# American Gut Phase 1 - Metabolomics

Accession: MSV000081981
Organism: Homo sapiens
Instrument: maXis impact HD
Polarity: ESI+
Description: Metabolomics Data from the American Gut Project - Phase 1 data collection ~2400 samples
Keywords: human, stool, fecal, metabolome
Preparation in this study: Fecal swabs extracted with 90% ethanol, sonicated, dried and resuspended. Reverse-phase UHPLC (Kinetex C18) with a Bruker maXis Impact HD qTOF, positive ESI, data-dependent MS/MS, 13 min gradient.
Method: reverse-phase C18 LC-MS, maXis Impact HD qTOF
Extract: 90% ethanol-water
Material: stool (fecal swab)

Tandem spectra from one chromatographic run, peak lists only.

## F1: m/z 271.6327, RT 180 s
#peak_mz | Relative intensity
161.0641 | 24
163.0281 | 20
183.0796 | 27
189.0432 | 34
196.0869 | 25
207.0538 | 35
227.1030 | 39
233.0692 | 63
249.1167 | 100
251.0798 | 59

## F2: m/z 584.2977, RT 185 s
#peak_mz | Relative intensity
245.9337 | 3
266.1192 | 4
300.1353 | 3
339.1365 | 3
481.2600 | 3
525.2899 | 51
526.2909 | 15
581.3458 | 3
582.3288 | 3
584.2992 | 100

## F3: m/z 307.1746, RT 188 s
#peak_mz | Relative intensity
89.0590 | 100
122.0702 | 24
132.1006 | 20
133.0836 | 56
144.0788 | 44
159.0520 | 37
166.0875 | 52
177.1117 | 27
261.1216 | 21
305.1512 | 26

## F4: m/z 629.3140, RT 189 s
#peak_mz | Relative intensity
569.3154 | 11
627.3210 | 100
629.3160 | 54

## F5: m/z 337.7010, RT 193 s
#peak_mz | Relative intensity
89.0600 | 100
133.0853 | 47
144.0794 | 43
166.0902 | 45
177.1129 | 27
188.1024 | 50
210.1165 | 32
233.0721 | 25
315.1460 | 20
329.1899 | 36

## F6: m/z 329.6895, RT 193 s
#peak_mz | Relative intensity
84.0421 | 14
84.0804 | 12
89.0593 | 59
133.0855 | 100
144.0787 | 49
166.0892 | 49
177.1096 | 13
188.1044 | 36
210.1172 | 10
221.1330 | 13

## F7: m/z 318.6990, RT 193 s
#peak_mz | Relative intensity
80.0557 | 15
89.0592 | 76
102.0685 | 15
107.0693 | 10
124.0806 | 16
133.0869 | 100
146.0937 | 15
155.0995 | 19
177.1120 | 44
283.1077 | 12

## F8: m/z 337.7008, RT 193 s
#peak_mz | Relative intensity
89.0593 | 100
133.0856 | 34
144.0776 | 63
166.0927 | 42
177.1114 | 44
218.0999 | 23
277.0934 | 27
315.1563 | 25
329.1929 | 21
329.6872 | 24

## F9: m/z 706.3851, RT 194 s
#peak_mz | Relative intensity
103.0366 | 26
133.0834 | 31
151.0691 | 16
601.3030 | 17
602.0214 | 16
644.0048 | 26
653.3337 | 41
689.3524 | 35
703.3340 | 16
706.3824 | 100

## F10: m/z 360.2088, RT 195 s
#peak_mz | Relative intensity
87.0454 | 25
89.0600 | 98
133.0855 | 78
144.0802 | 38
166.0916 | 50
177.1128 | 100
188.1041 | 47
233.0703 | 26
329.1840 | 23
351.1990 | 64

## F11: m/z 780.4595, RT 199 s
#peak_mz | Relative intensity
117.0934 | 16
133.0838 | 39
177.1132 | 12
283.1729 | 8
354.0957 | 8
503.1521 | 9
622.0433 | 10
629.7253 | 10
763.4524 | 9
780.4632 | 100

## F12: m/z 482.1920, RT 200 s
#peak_mz | Relative intensity
130.0527 | 9
133.0848 | 8
185.0552 | 10
251.0963 | 10
252.1003 | 9
266.1225 | 8
280.1334 | 100
281.1337 | 17
465.1568 | 18
482.1945 | 80

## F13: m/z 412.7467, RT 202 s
#peak_mz | Relative intensity
86.0956 | 19
89.0606 | 65
133.0853 | 100
177.1121 | 22
178.1149 | 26
211.1042 | 20
241.1347 | 28
263.1478 | 29
347.1618 | 29
411.1866 | 72

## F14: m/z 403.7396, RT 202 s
#peak_mz | Relative intensity
89.0602 | 100
133.0853 | 74
144.0799 | 25
166.0902 | 45
177.1100 | 38
188.1043 | 35
210.1168 | 27
232.1283 | 23
395.2282 | 33
395.7336 | 22

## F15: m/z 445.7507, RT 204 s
#peak_mz | Relative intensity
87.0450 | 25
89.0603 | 30
133.0841 | 39
177.1107 | 25
274.1377 | 36
318.1706 | 23
394.2083 | 16
435.2655 | 19
437.2373 | 100
437.7545 | 16

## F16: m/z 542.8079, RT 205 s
#peak_mz | Relative intensity
89.0597 | 47
133.0832 | 49
177.1109 | 28
305.1534 | 27
437.2308 | 26
523.3063 | 36
523.8057 | 26
534.2982 | 100
534.7952 | 62
535.3051 | 25

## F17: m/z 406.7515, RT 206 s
#peak_mz | Relative intensity
87.0449 | 19
89.0593 | 83
102.0682 | 38
124.0809 | 13
133.0868 | 100
155.0990 | 30
164.1046 | 13
177.1124 | 22
199.1237 | 17
221.1362 | 19

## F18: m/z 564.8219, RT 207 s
#peak_mz | Relative intensity
87.0448 | 17
89.0589 | 37
133.0862 | 64
177.1097 | 15
199.0952 | 17
393.2080 | 16
545.3146 | 34
545.8178 | 24
556.3102 | 100
556.8136 | 61

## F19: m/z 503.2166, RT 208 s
#peak_mz | Relative intensity
115.0558 | 4
170.0604 | 100
171.0609 | 4
182.0621 | 7
292.1106 | 6
301.1526 | 23
302.1568 | 5
326.0845 | 41
328.0822 | 10
503.2173 | 30

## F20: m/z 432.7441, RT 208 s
#peak_mz | Relative intensity
89.0576 | 91
103.0383 | 96
133.0874 | 100
166.0814 | 43
177.1109 | 43
188.1007 | 67
210.1170 | 74
232.1343 | 54
276.1512 | 40
415.2632 | 40

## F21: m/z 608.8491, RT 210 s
#peak_mz | Relative intensity
89.0593 | 36
133.0855 | 32
177.1116 | 23
261.1358 | 13
481.2656 | 19
589.3474 | 14
598.3582 | 16
600.3370 | 100
600.8355 | 55
601.3371 | 33

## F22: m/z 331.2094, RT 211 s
#peak_mz | Relative intensity
156.0737 | 3
174.0936 | 2
183.0955 | 2
213.0980 | 2
240.0901 | 5
255.1159 | 13
301.0614 | 3
301.1184 | 12
329.1961 | 8
331.2105 | 100

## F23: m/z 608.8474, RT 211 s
#peak_mz | Relative intensity
89.0592 | 48
133.0865 | 57
177.1119 | 30
437.2368 | 20
589.8430 | 22
597.8622 | 20
600.3348 | 100
600.8375 | 67
601.3395 | 37
608.8417 | 54

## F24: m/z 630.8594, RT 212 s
#peak_mz | Relative intensity
89.0607 | 43
133.0855 | 50
393.2098 | 33
437.2397 | 40
481.2605 | 25
620.3728 | 24
622.3480 | 100
622.8498 | 58
623.3580 | 34
630.8593 | 66

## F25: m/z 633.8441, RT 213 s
#peak_mz | Relative intensity
89.0585 | 24
133.0857 | 20
177.1114 | 16
437.2375 | 22
622.3447 | 31
622.8531 | 35
630.3254 | 40
630.8276 | 24
631.3541 | 30
633.8445 | 100

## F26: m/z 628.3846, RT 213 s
#peak_mz | Relative intensity
89.0597 | 48
133.0873 | 37
177.1135 | 32
393.2090 | 25
437.2357 | 25
619.8724 | 46
620.3704 | 33
622.3474 | 100
622.8513 | 61
623.3530 | 20

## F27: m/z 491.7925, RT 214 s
#peak_mz | Relative intensity
89.0611 | 76
133.0868 | 100
166.0901 | 25
177.1104 | 34
188.1042 | 22
210.1184 | 57
221.1412 | 28
232.1276 | 29
480.8002 | 27
483.2845 | 54

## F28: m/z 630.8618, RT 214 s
#peak_mz | Relative intensity
89.0605 | 54
133.0871 | 78
177.1116 | 41
195.1237 | 18
305.1588 | 19
331.1740 | 20
437.2340 | 29
620.3781 | 20
622.3508 | 100
622.8508 | 34

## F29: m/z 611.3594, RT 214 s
#peak_mz | Relative intensity
89.0607 | 51
133.0857 | 100
177.1129 | 44
327.1940 | 24
600.8387 | 18
601.3476 | 18
608.3211 | 31
608.8260 | 27
609.2495 | 21
611.3625 | 54

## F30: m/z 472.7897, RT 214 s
#peak_mz | Relative intensity
87.0433 | 11
89.0599 | 94
102.0708 | 15
131.0739 | 13
133.0873 | 85
155.0997 | 46
177.1127 | 100
199.1268 | 23
221.1385 | 24
243.1549 | 11

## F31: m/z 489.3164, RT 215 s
#peak_mz | Relative intensity
89.0609 | 62
103.0416 | 30
133.0852 | 91
177.1131 | 45
188.1058 | 30
193.0528 | 100
194.0494 | 22
210.1185 | 33
481.3088 | 25
483.2803 | 46

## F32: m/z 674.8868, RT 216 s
#peak_mz | Relative intensity
89.0591 | 39
133.0851 | 54
177.1147 | 66
305.1539 | 32
393.2101 | 31
663.9042 | 27
664.8975 | 35
666.3755 | 100
666.8756 | 76
667.3741 | 30

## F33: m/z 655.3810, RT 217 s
#peak_mz | Relative intensity
87.0435 | 26
89.0606 | 88
133.0852 | 100
177.1113 | 86
327.2007 | 28
644.3672 | 41
644.8636 | 42
652.3456 | 60
652.8773 | 63
653.3620 | 29

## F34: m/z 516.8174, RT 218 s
#peak_mz | Relative intensity
89.0599 | 86
102.0713 | 27
124.0807 | 21
133.0851 | 100
146.0938 | 20
155.0987 | 17
177.1126 | 51
193.0481 | 27
199.1267 | 20
221.1409 | 36

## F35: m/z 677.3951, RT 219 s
#peak_mz | Relative intensity
87.0458 | 31
89.0608 | 100
133.0853 | 84
177.1098 | 29
666.3846 | 44
666.8716 | 21
667.3801 | 21
674.3527 | 21
674.8793 | 38
675.8872 | 22

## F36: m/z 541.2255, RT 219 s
#peak_mz | Relative intensity
89.0638 | 6
133.0879 | 14
211.0927 | 7
221.1387 | 6
243.1513 | 6
433.2038 | 4
538.2968 | 52
538.7990 | 40
539.2938 | 23
541.2227 | 100

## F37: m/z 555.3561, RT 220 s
#peak_mz | Relative intensity
89.0605 | 60
133.0863 | 100
177.1115 | 35
232.1302 | 15
546.8430 | 44
547.3475 | 30
549.3196 | 56
549.8201 | 21
553.2808 | 19
555.3544 | 15

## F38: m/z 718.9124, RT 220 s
#peak_mz | Relative intensity
89.0589 | 36
133.0863 | 96
177.1148 | 29
481.2592 | 32
525.2944 | 35
707.9224 | 42
708.4257 | 33
710.4019 | 65
710.9043 | 57
718.9022 | 100

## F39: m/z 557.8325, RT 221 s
#peak_mz | Relative intensity
89.0597 | 61
133.0856 | 100
166.0892 | 18
177.1117 | 34
232.1306 | 25
254.1438 | 19
547.3323 | 18
549.3195 | 29
549.8268 | 37
557.8323 | 65

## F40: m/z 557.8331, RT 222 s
#peak_mz | Relative intensity
89.0611 | 71
133.0852 | 100
155.1005 | 19
177.1126 | 51
199.1269 | 22
221.1404 | 15
549.3137 | 26
549.8254 | 15
555.8539 | 13
557.8298 | 31

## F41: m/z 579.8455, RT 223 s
#peak_mz | Relative intensity
89.0604 | 64
133.0856 | 47
149.0261 | 20
177.1127 | 49
193.0489 | 100
563.2731 | 26
568.8532 | 23
571.3318 | 21
571.8371 | 23
579.8478 | 70

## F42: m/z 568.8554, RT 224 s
#peak_mz | Relative intensity
89.0602 | 100
133.0854 | 93
144.0791 | 17
155.0968 | 20
175.0937 | 18
177.1124 | 45
210.1206 | 25
221.1392 | 46
287.1838 | 19
567.3016 | 38

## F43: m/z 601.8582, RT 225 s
#peak_mz | Relative intensity
89.0589 | 45
133.0870 | 85
177.1103 | 57
188.1041 | 26
232.1280 | 30
591.3708 | 43
593.3448 | 55
593.8469 | 46
599.8829 | 30
601.8623 | 100

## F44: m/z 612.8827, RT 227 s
#peak_mz | Relative intensity
89.0587 | 33
133.0864 | 100
134.0907 | 15
144.0780 | 25
155.0971 | 16
177.1125 | 43
265.1649 | 37
276.1527 | 18
561.3442 | 15
612.8837 | 41

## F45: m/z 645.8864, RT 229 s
#peak_mz | Relative intensity
89.0606 | 86
133.0858 | 100
155.1008 | 20
177.1140 | 41
221.1392 | 28
637.3673 | 26
643.4119 | 35
643.9131 | 20
644.0126 | 54
645.8846 | 88

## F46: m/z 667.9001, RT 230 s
#peak_mz | Relative intensity
89.0605 | 60
133.0859 | 60
177.1111 | 35
193.0499 | 100
651.3154 | 26
656.9065 | 22
659.3810 | 41
665.4208 | 28
665.9271 | 20
667.8962 | 75

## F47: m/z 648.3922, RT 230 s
#peak_mz | Relative intensity
87.0449 | 22
89.0596 | 100
133.0852 | 49
166.0912 | 19
168.1091 | 19
177.1124 | 29
199.1267 | 45
221.1394 | 30
645.8857 | 42
646.3859 | 33

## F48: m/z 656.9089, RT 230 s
#peak_mz | Relative intensity
89.0593 | 69
102.0684 | 16
133.0853 | 100
144.0762 | 19
177.1103 | 30
210.1316 | 15
232.1249 | 19
243.1519 | 18
653.8796 | 15
656.9149 | 36

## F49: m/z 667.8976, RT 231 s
#peak_mz | Relative intensity
89.0592 | 46
133.0868 | 100
155.1024 | 17
177.1105 | 18
193.0487 | 31
221.1389 | 40
659.3856 | 31
665.4157 | 19
665.9124 | 17
667.8997 | 66

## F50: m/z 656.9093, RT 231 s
#peak_mz | Relative intensity
89.0590 | 55
133.0863 | 100
134.0914 | 16
168.1091 | 15
177.1170 | 44
188.1037 | 14
199.1275 | 18
221.1382 | 31
646.3626 | 16
655.3492 | 39

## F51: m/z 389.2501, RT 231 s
#peak_mz | Relative intensity
119.0851 | 4
156.0835 | 4
162.0882 | 3
184.0761 | 14
185.0804 | 4
229.0988 | 7
254.1496 | 3
315.1713 | 3
359.9994 | 3
389.2516 | 100

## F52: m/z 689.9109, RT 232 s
#peak_mz | Relative intensity
89.0552 | 32
102.0686 | 14
133.0858 | 38
177.1184 | 18
188.1017 | 19
678.9249 | 14
681.9052 | 20
687.4419 | 39
687.9406 | 37
689.9137 | 100

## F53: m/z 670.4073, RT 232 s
#peak_mz | Relative intensity
89.0585 | 100
102.0664 | 28
124.0810 | 18
133.0852 | 60
177.1108 | 61
221.1375 | 29
265.1636 | 19
309.1920 | 25
651.3163 | 22
667.9037 | 44

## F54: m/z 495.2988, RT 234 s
#peak_mz | Relative intensity
133.0870 | 12
144.0776 | 11
166.0894 | 8
188.1053 | 13
221.1360 | 6
396.3276 | 65
397.3287 | 12
414.3382 | 100
415.3389 | 25
495.3049 | 21

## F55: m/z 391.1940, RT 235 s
#peak_mz | Relative intensity
215.1285 | 10
220.0747 | 5
243.9354 | 5
263.8891 | 5
283.2668 | 5
302.0449 | 5
332.0864 | 5
333.1921 | 15
389.2502 | 33
391.1964 | 100

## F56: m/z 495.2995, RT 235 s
#peak_mz | Relative intensity
89.0585 | 50
124.0801 | 17
133.0872 | 61
166.0896 | 19
177.1127 | 56
188.1052 | 16
396.3247 | 66
397.3280 | 19
414.3380 | 100
415.3370 | 25

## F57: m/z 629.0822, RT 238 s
#peak_mz | Relative intensity
133.0855 | 6
177.1111 | 6
246.9263 | 35
299.1038 | 4
317.9905 | 6
318.9991 | 3
503.0854 | 5
504.0688 | 16
505.0640 | 4
629.0823 | 100

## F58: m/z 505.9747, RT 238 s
#peak_mz | Relative intensity
80.0557 | 32
89.0589 | 83
102.0699 | 45
119.0884 | 21
133.0854 | 100
155.1015 | 34
177.1128 | 63
199.1242 | 35
221.1378 | 48
504.2887 | 22

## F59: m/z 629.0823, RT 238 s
#peak_mz | Relative intensity
89.0589 | 6
177.1145 | 5
246.9252 | 21
317.9951 | 12
503.0806 | 5
504.0637 | 14
505.0674 | 6
614.2215 | 5
624.2078 | 5
629.0800 | 100

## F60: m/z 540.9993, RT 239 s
#peak_mz | Relative intensity
89.0601 | 89
133.0856 | 100
148.0038 | 34
166.0902 | 44
177.1105 | 48
188.1030 | 21
210.1179 | 29
485.2445 | 20
538.2771 | 53
539.2799 | 31
